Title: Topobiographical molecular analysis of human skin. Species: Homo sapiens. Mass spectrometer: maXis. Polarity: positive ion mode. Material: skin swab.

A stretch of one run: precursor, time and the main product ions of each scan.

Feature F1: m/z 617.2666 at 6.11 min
105.0297 61
163.0729 50
177.0904 71
178.0933 48
212.1598 45
236.1640 39
297.1685 39
377.1548 48
445.7834 40
449.7277 65
456.3692 48
495.7224 40
562.3675 39
603.4103 100

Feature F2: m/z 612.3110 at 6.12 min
105.0330 16
163.0752 14
177.0883 100
178.0900 20
273.1695 50
377.1951 26
401.2133 30
462.2535 13
473.2741 17
569.0302 13
577.2981 30
578.2972 12
595.3073 19
597.3751 13

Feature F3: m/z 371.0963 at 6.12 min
103.8987 6
105.0313 71
106.0355 15
163.0730 100
164.0760 7
194.9681 6
277.0366 8
293.0334 12
310.0917 9
311.0477 8
353.2675 10
368.1364 6
369.1123 12
369.1417 6

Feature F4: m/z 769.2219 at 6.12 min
105.0322 24
160.9895 19
163.0747 21
178.9981 26
197.0067 15
323.0787 12
365.1324 16
399.1104 18
421.2237 11
427.1037 100
428.1065 28
445.1102 25
446.1126 21
598.8052 11

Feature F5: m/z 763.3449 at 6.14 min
105.0316 6
146.9819 4
258.1120 3
321.1405 9
330.0161 3
365.1352 12
366.1404 3
418.0780 4
421.2292 100
422.2325 20
423.2391 8
436.0793 4
437.0781 6
760.2118 4

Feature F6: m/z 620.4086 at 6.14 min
163.0715 26
177.1097 52
191.0432 20
259.1223 31
266.1623 26
377.1007 22
409.3031 23
415.2675 19
438.3595 61
439.3593 26
440.3598 31
447.2098 20
603.4042 100
604.4180 40

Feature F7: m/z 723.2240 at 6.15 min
365.1219 4
381.1078 100
382.1106 21
383.1101 14

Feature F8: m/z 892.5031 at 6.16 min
105.0678 48
147.0752 100
168.1079 25
225.1285 25
273.1637 24
285.1127 25
286.0904 22
298.0843 29
365.1349 30
479.2529 33
480.2632 23
589.8668 25
875.5128 25
876.5104 43

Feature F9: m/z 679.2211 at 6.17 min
337.1025 30
338.1066 6
365.1335 100
366.1359 20
367.1364 4

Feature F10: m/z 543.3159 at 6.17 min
105.0679 100
125.0929 19
133.0840 16
157.0831 16
225.1225 28
235.1355 16
401.2235 29
482.7968 19
483.8040 16
527.3829 17
534.8289 42
535.3245 43
537.3068 27
540.3534 26

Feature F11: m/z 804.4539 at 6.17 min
105.0326 42
105.0678 100
106.0703 28
121.0634 31
147.0770 91
148.0820 36
207.1137 29
209.1157 40
287.1407 49
461.2604 35
787.4603 93
788.4591 48
789.4717 35
801.5002 42

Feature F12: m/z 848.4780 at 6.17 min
129.0680 65
141.0852 72
147.0782 100
173.0948 72
176.1227 42
225.1330 48
240.1125 43
275.1570 43
424.2104 42
669.3108 47
776.4951 42
831.4892 83
845.5154 70
846.5038 50

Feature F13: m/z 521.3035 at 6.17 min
103.0521 15
105.0678 100
106.0719 43
147.0748 13
225.1260 17
461.2859 23
463.2586 12
463.7613 10
501.2534 10
512.8152 46
513.3176 23
515.2867 11
515.7913 11
519.3301 16

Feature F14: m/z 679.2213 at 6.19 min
337.1017 45
338.1048 9
365.1342 100
366.1378 21
367.1413 6
677.3665 9

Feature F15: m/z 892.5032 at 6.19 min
105.0690 100
121.0607 36
131.0845 22
147.0786 28
177.1072 22
221.1374 22
225.1250 37
226.1284 28
269.1507 24
287.1439 30
353.2147 20
772.4709 23
875.5180 60
876.5325 37

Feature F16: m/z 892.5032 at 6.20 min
105.0675 100
121.0638 15
133.0837 25
147.0761 19
197.0919 12
213.1077 16
225.1232 58
226.1321 13
373.2159 14
463.2458 13
549.3152 16
771.4441 26
875.5170 59
876.5158 29

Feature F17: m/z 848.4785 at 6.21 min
105.0680 100
106.0695 12
121.0651 15
133.0829 13
147.0766 22
177.1121 19
221.1383 12
225.1241 39
331.1646 12
510.2759 10
831.4860 46
832.4907 34
833.4835 18
834.4951 12

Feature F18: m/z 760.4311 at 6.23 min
105.0682 58
106.0702 18
121.0605 24
147.0804 11
177.1127 11
225.1253 32
227.1228 11
265.1590 11
417.2426 11
639.3696 20
640.3702 14
743.4383 100
744.4362 52
745.4324 11

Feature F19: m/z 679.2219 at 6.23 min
337.1020 48
338.1042 9
365.1330 100
366.1365 15
677.3671 9

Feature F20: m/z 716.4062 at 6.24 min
105.0684 52
131.0832 26
133.0849 27
225.1235 32
265.1630 26
355.2095 16
365.1306 21
373.2137 16
455.3284 18
595.3483 26
699.4065 100
700.4090 57
701.4188 17
701.4828 16

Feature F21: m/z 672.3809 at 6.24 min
105.0305 25
105.0663 55
121.0630 37
133.0852 29
147.0771 23
163.0739 36
225.1236 34
269.1513 27
343.1536 26
551.3179 58
552.3281 31
655.3835 100
656.3857 75
669.4315 22

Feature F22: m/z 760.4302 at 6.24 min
105.0684 100
119.0877 30
123.0812 22
125.0588 23
133.0837 23
221.1350 28
250.1632 22
260.1313 22
269.1495 22
365.1320 28
366.1425 23
416.2951 23
743.4410 32
744.4380 25

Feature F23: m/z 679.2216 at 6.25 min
142.0589 3
337.1021 60
338.1050 8
339.1098 5
363.2102 3
365.1332 100
366.1363 16
367.1424 6
676.2772 4
677.3665 22

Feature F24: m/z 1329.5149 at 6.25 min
117.0673 46
245.1273 35
527.3131 33
767.4083 35
789.3853 35
1089.4946 37
1149.4912 90
1150.5215 49
1209.5345 87
1210.5321 67
1211.5446 45
1269.5509 100
1270.5615 48
1325.6198 49

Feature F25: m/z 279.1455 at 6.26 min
95.0831 4
97.0972 4
121.0249 10
149.0211 100
150.0263 11
151.0241 4
163.1496 4
167.0303 7
219.2079 6
221.1846 4
243.2123 4
245.2227 4
263.2368 7
277.2185 4

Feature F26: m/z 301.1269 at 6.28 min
99.0425 26
109.0962 23
122.0995 26
150.0164 26
163.0757 26
177.0891 100
178.0918 48
239.2506 31
245.0771 36
259.2503 30
263.2220 25
265.2210 28
298.0636 25
299.2264 24

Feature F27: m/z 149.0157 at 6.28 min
88.0109 7
93.0298 11
101.0070 8
105.0311 33
106.0349 7
121.0266 100
122.0329 10

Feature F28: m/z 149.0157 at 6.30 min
91.0489 8
93.0327 8
105.0323 21
111.0435 7
121.0267 100
122.0311 24

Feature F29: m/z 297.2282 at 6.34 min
109.0989 23
123.1131 23
127.1085 16
153.1237 15
161.1360 12
163.1137 16
165.1642 14
169.1198 89
177.0883 15
209.1518 12
257.2450 15
277.2115 11
279.2280 100
280.2300 23

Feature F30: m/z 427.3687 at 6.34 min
109.0974 4
110.0359 3
111.0791 4
120.0867 3
121.0627 4
133.0846 4
157.0816 3
188.1005 4
210.0971 3
241.9752 4
251.2366 4
324.3228 100
325.3241 27
411.2646 4

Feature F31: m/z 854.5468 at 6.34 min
97.0639 36
135.1160 37
182.0637 36
209.0839 39
213.1629 33
247.2007 37
269.1482 34
338.1120 39
465.2374 36
512.3798 36
667.3213 39
823.3694 39
837.5580 100
852.5299 34

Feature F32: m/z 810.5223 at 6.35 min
108.0886 33
121.0623 36
121.0997 49
135.0836 34
143.0805 54
177.1108 50
212.1163 33
247.2036 71
291.2280 33
365.1305 39
506.8549 35
729.3868 54
793.5324 100
794.5236 71

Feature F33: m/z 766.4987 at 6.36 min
121.0636 68
135.1182 43
247.1981 68
251.0696 42
291.2328 51
335.2543 49
507.2713 51
522.2376 42
545.2529 51
587.9319 42
685.3859 55
749.5048 100
750.5248 51
752.5356 45

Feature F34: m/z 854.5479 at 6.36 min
107.0450 27
117.0686 28
121.0997 43
124.0780 27
134.0826 33
141.0922 28
228.1277 29
247.1598 31
247.2044 81
277.1523 29
291.2238 29
463.2242 28
773.4506 28
837.5563 100

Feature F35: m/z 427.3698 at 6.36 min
91.0527 7
111.0707 8
115.0533 7
133.0991 9
135.1206 9
156.0989 8
159.1099 8
177.1078 9
249.1799 8
279.2182 8
324.3235 100
325.3280 21
326.3315 13
413.3473 8

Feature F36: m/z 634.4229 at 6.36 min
117.0667 22
175.0846 22
177.1096 28
178.9944 22
214.9489 22
222.0874 23
267.1622 25
291.2300 32
337.1016 100
338.1076 45
460.7627 29
574.4113 23
617.4203 86
618.4307 35

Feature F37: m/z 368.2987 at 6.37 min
106.0848 100
165.0860 4
227.1236 7
275.1954 4
307.2598 19
308.2599 9
327.1938 24
328.2050 6
340.2212 4
345.2045 28
346.2038 5
350.3035 13
365.1345 9
366.1386 67

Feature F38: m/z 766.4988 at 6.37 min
121.0658 14
131.0689 28
133.0855 24
149.0915 14
177.1078 20
247.2024 59
291.2299 17
309.1987 14
365.1360 19
385.2924 15
685.3823 31
749.4985 100
750.5055 39
763.4255 16

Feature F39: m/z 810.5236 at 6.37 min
121.0645 81
131.0656 38
146.1132 33
149.0936 62
163.1101 69
177.1109 43
191.1395 49
247.2019 82
287.1440 49
291.2299 44
488.2345 41
729.4009 100
793.5312 94
794.5241 66

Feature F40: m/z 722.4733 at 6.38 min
132.0918 17
133.0841 22
247.2013 25
273.2160 14
365.1329 96
366.1360 35
379.1483 100
380.1494 23
381.1501 16
463.2494 14
641.3501 31
705.4752 60
706.4803 47
707.4750 13

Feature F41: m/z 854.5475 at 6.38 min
119.0858 39
133.0831 42
147.0772 29
163.1138 39
210.1231 27
247.2010 53
291.2354 36
311.1935 26
385.2910 35
435.2265 29
487.2347 44
837.5578 100
838.5608 49
839.5406 37

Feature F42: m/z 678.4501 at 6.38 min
177.1100 8
318.2546 7
335.2521 9
337.1017 57
338.1049 14
349.1777 11
350.1794 8
365.1338 100
366.1370 27
367.1374 10
379.1491 16
661.4500 35
662.4502 22
663.4496 8

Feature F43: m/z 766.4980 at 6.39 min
118.0755 15
119.0838 20
121.0642 37
133.0833 36
135.0807 16
177.1074 27
247.2020 35
265.1618 18
291.2254 27
317.2445 24
397.2416 16
685.3796 16
749.5010 100
750.5046 39

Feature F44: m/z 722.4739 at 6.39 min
95.0860 17
121.0617 21
133.0839 44
191.1422 18
247.2037 44
335.2550 22
365.1329 50
366.1343 30
379.1498 73
380.1520 39
641.3459 26
705.4750 100
706.4795 75
707.4830 19

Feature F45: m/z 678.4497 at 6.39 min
121.0630 7
133.0826 11
221.1368 7
247.2020 6
291.2267 8
335.2508 8
337.1006 55
365.1331 100
366.1368 24
367.1349 6
379.1481 10
535.3057 7
661.4479 36
662.4531 13

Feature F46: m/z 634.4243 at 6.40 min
133.0837 16
177.1127 12
227.1269 14
265.1656 28
273.2145 15
291.2296 17
292.2335 13
337.1023 55
338.1066 13
353.2143 16
491.2806 12
617.4244 100
618.4255 64
619.4245 21

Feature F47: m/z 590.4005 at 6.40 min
133.0822 12
135.0780 13
165.0901 8
175.0918 12
235.1293 9
247.2048 15
291.2324 13
292.2331 12
309.1884 9
423.3123 7
447.2549 21
485.3463 8
573.3976 100
574.4027 41

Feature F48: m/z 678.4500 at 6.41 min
133.0840 16
175.0960 7
177.1101 14
247.2033 10
291.2268 15
335.2535 7
337.1021 62
338.1050 16
365.1335 100
366.1354 25
379.1504 7
661.4497 54
662.4519 18
663.4514 5

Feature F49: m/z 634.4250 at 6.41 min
103.0533 7
133.0825 11
134.0872 7
177.1125 10
221.1361 8
247.2057 11
291.2336 11
292.2384 9
336.2514 7
337.1000 38
338.1032 8
491.2802 17
617.4225 100
618.4267 48

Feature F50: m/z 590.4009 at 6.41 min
121.0616 9
131.0704 6
133.0839 20
177.1121 14
211.1290 7
221.1365 7
253.1384 8
291.2290 19
292.2328 6
335.2533 11
447.2553 14
573.3968 100
574.4003 44
575.4012 8

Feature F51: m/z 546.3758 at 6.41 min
121.0632 20
133.0842 13
165.0881 8
177.1103 16
247.2094 8
317.2458 6
335.2542 9
337.1030 7
385.3378 7
403.2284 25
404.2315 16
529.3694 100
530.3762 33
531.3698 8

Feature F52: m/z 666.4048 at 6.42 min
124.9999 9
133.0820 13
177.1115 13
184.0717 100
199.1220 14
221.1352 13
291.2327 9
365.1317 31
659.9509 11
662.4500 10
663.4662 21
663.9354 21
664.4257 13
664.4637 14

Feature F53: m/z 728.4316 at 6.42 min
111.0426 52
170.0925 60
199.0891 63
200.0981 58
214.1142 77
271.1488 55
287.1465 52
303.1394 51
365.1278 51
463.2485 91
507.2757 52
641.3473 74
642.3499 55
725.5140 100

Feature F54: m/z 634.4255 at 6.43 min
121.0622 5
133.0846 16
177.1080 9
211.1313 4
221.1362 11
247.2054 7
265.1635 7
291.2286 10
335.2556 10
337.1031 16
491.2809 7
617.4247 100
618.4267 38
619.4299 10

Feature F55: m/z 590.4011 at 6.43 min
121.0643 7
133.0838 17
165.0873 5
177.1108 13
221.1354 7
247.2002 8
265.1618 4
291.2275 16
335.2536 8
447.2571 11
529.3662 5
573.3951 100
574.3984 23
575.4008 9

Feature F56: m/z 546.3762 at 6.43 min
121.0647 8
133.0847 11
177.1114 11
209.1147 6
221.1375 5
245.1341 7
291.2291 8
292.2391 5
309.1836 6
403.2318 23
404.2350 10
529.3717 100
530.3744 37
531.3738 7

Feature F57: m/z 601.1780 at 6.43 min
131.0815 20
141.1111 45
164.0724 22
214.1277 24
245.1354 20
261.1006 24
365.1347 100
366.1379 38
404.3665 19
423.3547 21
457.2316 21
502.8256 34
584.4078 22
598.3892 53

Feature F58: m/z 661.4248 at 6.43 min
91.0501 23
133.0841 50
177.1077 52
221.1335 26
291.2303 33
309.1940 27
323.1837 28
335.7545 25
337.1020 34
353.2162 24
365.1334 100
652.9512 38
658.5091 59
659.5146 39

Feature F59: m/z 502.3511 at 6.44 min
105.0326 7
117.0673 7
133.0833 13
165.0870 9
177.1122 14
209.1140 10
291.2283 21
335.2534 16
359.2032 65
360.2077 17
361.2066 6
485.3445 100
486.3486 40
487.3410 9

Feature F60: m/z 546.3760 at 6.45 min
121.0622 4
133.0844 14
165.0900 5
177.1099 16
221.1361 6
291.2299 10
292.2318 3
335.2555 8
336.2585 4
403.2299 23
404.2317 9
529.3712 100
530.3743 29
531.3774 8

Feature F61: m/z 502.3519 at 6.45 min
121.0622 9
132.0919 7
133.0853 15
134.0863 7
165.0888 13
177.1090 13
221.1357 7
291.2289 21
335.2538 6
359.2030 89
360.2059 13
485.3434 100
486.3468 25
487.3517 8

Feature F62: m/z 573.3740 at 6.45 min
133.0846 100
177.1118 91
221.1355 30
291.2286 64
315.1747 27
335.2544 28
337.0987 37
365.1273 27
403.2274 27
447.2588 59
549.3228 28
554.4260 27
570.4551 48
571.4559 46

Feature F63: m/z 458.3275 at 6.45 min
121.0625 7
133.0843 10
163.0706 6
209.1138 7
227.1226 6
285.1799 7
291.2301 8
292.2299 10
315.1780 100
316.1819 16
335.2607 10
441.3189 55
442.3223 23
443.3255 7

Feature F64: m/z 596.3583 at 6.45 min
133.0815 66
155.0697 50
163.0733 64
177.1101 36
193.0796 46
221.1331 75
230.1470 39
243.1202 35
254.1460 42
259.1148 53
341.0958 38
509.2690 81
586.9054 100
589.8911 55

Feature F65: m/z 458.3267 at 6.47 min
121.0635 5
133.0844 14
165.0888 19
177.1086 6
209.1149 9
227.1269 9
291.2299 9
292.2346 5
315.1773 100
316.1829 21
317.1871 10
423.2952 5
441.3194 88
442.3217 22

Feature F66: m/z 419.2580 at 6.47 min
101.0569 7
105.0306 47
107.0409 6
163.0728 100
164.0754 16
166.0853 6
177.1095 10
223.0632 5
239.1539 5
254.1347 6
273.1544 8
318.1963 7
401.2077 7
417.1913 8

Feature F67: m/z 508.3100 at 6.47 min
133.0842 11
239.1474 7
408.3379 17
419.2251 5
421.2211 5
424.3575 7
425.3247 6
425.3589 6
429.3168 100
430.3161 33
441.1527 6
460.1602 8
485.1554 8
488.3457 6

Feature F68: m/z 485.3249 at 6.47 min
133.0860 33
137.1317 16
165.0884 23
177.1095 33
239.1411 16
291.2298 25
359.2028 35
383.1591 16
401.1637 24
407.3367 100
408.3387 17
424.1846 18
442.1856 18
465.3720 22

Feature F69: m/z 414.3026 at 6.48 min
105.0303 7
121.0624 19
131.0929 5
133.0833 7
163.0768 6
165.0901 7
177.1054 6
209.1168 11
253.1405 7
271.1519 100
272.1567 15
291.2297 5
397.2927 27
398.2913 13

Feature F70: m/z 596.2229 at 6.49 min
105.0315 51
149.0584 35
150.0603 7
163.0734 100
164.0767 14
193.0845 33
194.0875 5
221.1164 16
222.1175 8
341.0988 35
342.1005 13
369.1289 6
370.1379 7
399.1409 7

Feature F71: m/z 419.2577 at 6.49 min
96.9739 19
105.0328 71
133.0830 18
149.0232 26
159.1165 16
163.0737 100
164.0788 43
171.1322 19
220.1244 17
239.1449 30
293.1823 19
389.1838 16
401.2078 21
417.1858 30

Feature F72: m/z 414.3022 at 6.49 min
105.0301 7
133.0841 17
163.0757 16
165.0889 13
177.0862 8
209.1140 20
212.0787 7
247.2088 7
253.2101 7
271.1530 100
272.1547 18
373.1653 7
397.2935 38
401.2169 7

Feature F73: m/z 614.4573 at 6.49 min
177.1108 33
221.1414 25
265.1610 40
309.1892 21
319.2192 28
415.2526 60
595.4432 22
596.4304 23
597.3799 35
597.4517 100
598.4504 35
599.4528 35
611.3415 30
612.4669 60

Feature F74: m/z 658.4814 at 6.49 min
102.0648 17
221.1434 19
269.2494 23
315.2904 21
365.1349 100
366.1304 21
445.2211 19
469.3118 24
639.4665 31
640.4543 20
641.4777 42
642.4965 44
655.4440 21
656.4905 88

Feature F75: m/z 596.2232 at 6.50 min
105.0319 38
106.0357 8
149.0580 77
150.0627 9
163.0730 100
164.0769 8
193.0843 55
221.1155 22
341.0987 36
342.1003 7
343.1067 7
369.1338 20
399.1423 13
415.2523 7

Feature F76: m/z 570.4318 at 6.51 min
117.0892 22
163.0250 17
177.1077 27
189.0456 19
221.1322 19
283.1757 16
291.2290 17
365.1400 15
371.2271 30
509.3952 15
551.4116 27
553.4327 100
568.3762 21
568.4379 38

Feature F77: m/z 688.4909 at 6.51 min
107.0842 28
123.0769 27
133.0867 47
177.1089 45
221.1349 39
299.7481 28
365.1338 53
503.3063 100
504.3072 45
505.3123 29
506.3211 29
521.4114 28
590.8599 46
686.5182 46

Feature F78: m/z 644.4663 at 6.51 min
133.0858 39
177.1108 12
265.1567 13
315.2844 12
327.1954 14
365.1348 23
459.2771 100
461.2857 19
546.8394 12
626.4413 13
627.4705 13
628.4515 13
637.9441 26
638.4504 12

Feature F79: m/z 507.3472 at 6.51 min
133.0845 54
177.1106 30
228.1278 22
265.1602 23
327.2017 24
414.7611 25
415.2563 25
429.3124 22
498.8539 100
499.3582 31
500.8441 23
501.3313 50
501.8333 41
505.3007 25

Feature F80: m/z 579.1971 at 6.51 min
105.0310 75
133.0802 15
149.0573 87
163.0741 100
193.0832 39
341.1026 24
369.1246 13
413.1443 14
415.2518 12
571.9005 27
572.3997 15
575.4319 15
576.2888 14
576.4128 20

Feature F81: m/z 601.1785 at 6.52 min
133.0840 13
149.0583 12
163.0743 9
177.1102 13
221.1375 10
233.0762 15
365.1331 17
366.1366 9
415.2514 100
416.2558 17
417.2616 10
583.4299 13
593.9152 15
594.4080 12

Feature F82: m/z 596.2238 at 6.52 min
105.0321 52
149.0581 67
150.0591 16
163.0731 100
164.0769 9
193.0843 40
194.0865 6
221.1155 19
341.1001 36
369.1304 15
370.1325 8
399.1404 18
415.2486 17
579.2324 7

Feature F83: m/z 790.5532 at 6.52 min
133.0827 46
207.1137 27
221.1333 40
265.1572 27
271.2628 32
328.2020 29
423.1709 27
470.2859 29
518.2474 27
617.3805 28
618.9326 27
773.5589 100
774.5541 38
788.5722 50

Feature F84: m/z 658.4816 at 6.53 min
133.0827 45
149.0562 13
183.2057 20
221.1397 26
291.2180 15
315.2753 18
319.2131 17
343.1540 15
371.2207 14
419.2049 14
459.2781 23
641.4785 100
642.4854 50
656.4875 25

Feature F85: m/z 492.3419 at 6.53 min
133.0837 26
327.1962 9
367.2590 12
392.7440 17
393.2417 29
455.3505 11
483.8488 100
484.3441 37
484.8522 29
486.3210 33
486.8303 17
489.3549 14
490.3086 18
490.8106 15

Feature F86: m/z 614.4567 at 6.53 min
124.0803 14
133.0830 43
167.1093 15
221.1327 15
271.2615 15
315.2846 19
371.2184 18
415.2515 20
582.8622 15
597.4555 100
598.4551 35
599.4662 21
612.4668 41
612.8861 15

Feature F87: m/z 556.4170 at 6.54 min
133.0856 19
163.0690 6
177.1091 14
178.1173 9
183.2049 6
221.1358 12
371.2249 100
372.2280 13
373.2264 8
450.2735 9
473.3419 8
474.3430 8
539.4105 12
549.8837 9

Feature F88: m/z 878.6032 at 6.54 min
84.0537 36
133.0858 33
156.1014 39
180.1027 36
191.0872 33
217.0879 32
221.1377 39
372.6547 35
393.2382 35
456.1314 36
762.4593 33
861.6241 100
862.6096 71
863.6112 35

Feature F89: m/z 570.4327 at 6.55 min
133.0845 48
177.1119 32
221.1391 27
243.1628 17
259.0904 15
265.1628 21
315.2863 17
371.2248 75
419.3398 18
551.4161 17
553.4276 100
554.4294 66
555.4379 23
568.4355 45

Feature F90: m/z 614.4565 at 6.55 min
133.0843 35
141.1631 14
177.1095 44
221.1372 23
283.1723 16
309.1942 17
334.2554 13
337.1024 22
415.2549 39
416.2531 14
597.4556 100
611.3431 13
612.3390 16
612.4763 33

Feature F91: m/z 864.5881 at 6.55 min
131.0702 40
133.0852 44
167.0990 60
177.1135 38
544.7472 49
639.2875 40
789.8593 44
827.5168 53
845.5264 44
847.6032 100
848.5908 79
861.4804 66
861.4908 54
862.6119 66
